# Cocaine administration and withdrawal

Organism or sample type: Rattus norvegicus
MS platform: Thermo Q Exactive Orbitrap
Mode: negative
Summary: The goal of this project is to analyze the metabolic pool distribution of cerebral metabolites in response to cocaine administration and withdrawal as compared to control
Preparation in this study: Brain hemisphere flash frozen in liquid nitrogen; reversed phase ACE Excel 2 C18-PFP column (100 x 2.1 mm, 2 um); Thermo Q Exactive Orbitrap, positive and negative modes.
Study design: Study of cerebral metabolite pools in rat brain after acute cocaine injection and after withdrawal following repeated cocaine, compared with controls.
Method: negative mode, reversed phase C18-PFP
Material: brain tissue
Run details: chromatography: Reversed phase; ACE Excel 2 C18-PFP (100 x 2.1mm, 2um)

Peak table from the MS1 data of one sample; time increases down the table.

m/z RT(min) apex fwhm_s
930.1 5.88 1.6e4 3
328.2 5.88 1.0e4 5
977.6 5.88 9.1e3 7
709.4 5.88 9.0e3 8
520.6 5.88 8.9e3 4
679.0 5.88 7.3e3 3
842.5 5.88 6.6e3 3
558.4 5.88 6.0e3 3
782.0 5.88 5.9e3 2
551.6 5.88 5.8e3 5
352.5 5.88 5.8e3 5
897.4 5.89 2.6e4 3
905.4 5.89 1.7e4 2
805.1 5.89 9.4e3 2
462.4 5.89 8.3e3 3
680.9 5.89 7.9e3 4
624.7 5.89 7.8e3 4
743.0 5.89 7.0e3 3
442.5 5.89 6.9e3 5
368.4 5.90 3.1e4 3
582.2 5.90 1.7e4 2
611.1 5.90 1.6e4 5
622.8 5.90 1.6e4 14
597.3 5.90 8.7e3 6
763.7 5.90 7.2e3 5
915.3 5.91 2.9e4 12
773.5 5.91 2.0e4 4
676.8 5.91 1.3e4 2
730.6 5.91 8.4e3 5
694.8 5.91 8.1e3 2
944.9 5.91 6.9e3 3
939.2 5.91 6.5e3 3
506.6 5.91 6.3e3 11
265.2 5.91 5.7e3 7
913.2 5.91 2.9e4 15
596.0 5.91 2.7e4 3
867.1 5.91 2.0e4 4
855.9 5.91 1.9e4 3
960.5 5.91 1.6e4 5
555.5 5.91 1.4e4 12
398.3 5.91 1.4e4 3
301.2 5.91 1.1e4 3
757.9 5.91 1.1e4 3
684.9 5.91 1.0e4 2
434.4 5.91 9.0e3 7
724.4 5.91 7.9e3 2
382.3 5.91 7.2e3 3
754.6 5.91 7.0e3 2
355.8 5.91 6.9e3 5
570.0 5.92 3.5e4 4
806.0 5.92 2.5e4 2
556.3 5.92 2.4e4 3
869.9 5.92 2.3e4 4
691.5 5.92 2.3e4 3
925.2 5.92 2.1e4 7
337.4 5.92 2.1e4 4
433.4 5.92 1.7e4 14
943.0 5.92 1.6e4 3
920.2 5.92 1.1e4 5
353.4 5.92 1.0e4 4
393.9 5.92 1.0e4 3
315.2 5.92 1.0e4 5
964.4 5.92 9.8e3 11
485.4 5.92 8.1e3 5
946.6 5.92 7.5e3 4
679.7 5.92 7.3e3 13
804.7 5.92 7.1e3 5
608.9 5.92 5.8e3 6
279.3 5.93 3.5e4 3
309.4 5.93 2.5e4 6
882.3 5.93 2.3e4 12
638.8 5.93 2.0e4 3
399.1 5.93 1.2e4 3
569.4 5.93 1.2e4 3
981.1 5.93 1.2e4 11
623.6 5.93 1.1e4 5
339.4 5.93 1.0e4 2
500.1 5.93 9.5e3 2
880.2 5.93 9.4e3 3
336.4 5.93 7.4e3 4
495.4 5.93 6.0e3 5
883.6 5.93 3.0e4 2
837.4 5.93 1.4e4 3
682.4 5.93 1.1e4 3
577.7 5.93 8.5e3 6
795.8 5.93 8.1e3 6
528.7 5.93 7.7e3 5
615.1 5.93 6.2e3 3
949.1 5.93 6.1e3 6
521.7 5.93 5.8e3 4
509.7 5.93 5.7e3 3
241.3 5.94 1.3e4 4
675.8 5.94 1.2e4 7
757.5 5.94 1.1e4 7
785.5 5.94 1.1e4 5
971.9 5.94 9.9e3 5
709.0 5.94 9.5e3 4
678.6 5.94 9.5e3 3
706.5 5.94 9.2e3 5
813.5 5.94 7.8e3 4
